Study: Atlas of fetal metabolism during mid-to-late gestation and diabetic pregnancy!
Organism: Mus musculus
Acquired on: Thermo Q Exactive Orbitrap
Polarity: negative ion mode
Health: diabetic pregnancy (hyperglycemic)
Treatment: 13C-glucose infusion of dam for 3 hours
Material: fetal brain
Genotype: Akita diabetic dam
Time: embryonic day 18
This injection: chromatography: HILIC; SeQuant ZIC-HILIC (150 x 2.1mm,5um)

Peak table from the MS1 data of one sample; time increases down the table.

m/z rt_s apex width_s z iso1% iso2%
95.004 1592 1.2e4 25 - - -
184.952 1595 2.7e4 92 - - -
182.936 1599 1.2e5 60 - - -
116.927 1599 2.8e4 21 - - -
194.905 1599 2.3e4 21 - - -
166.060 1599 1.7e4 124 - - -
167.052 1599 1.6e4 24 - - -
165.995 1603 2.0e4 31 - - -
169.086 1613 1.2e4 39 - - -
106.040 1616 1.4e4 78 - - -
184.895 1620 1.8e4 32 - - -
167.052 1623 1.6e4 32 - - -
184.952 1627 2.6e4 78 - - -
182.930 1631 4.3e4 67 - - -
182.898 1641 9.5e4 74 - - -
167.052 1641 1.5e4 21 - - -
185.029 1645 1.5e4 25 - - -
182.943 1652 1.4e4 32 - - -
182.991 1656 7.5e4 32 - - -
182.898 1666 8.5e4 18 - - -
182.941 1666 2.2e4 71 - - -
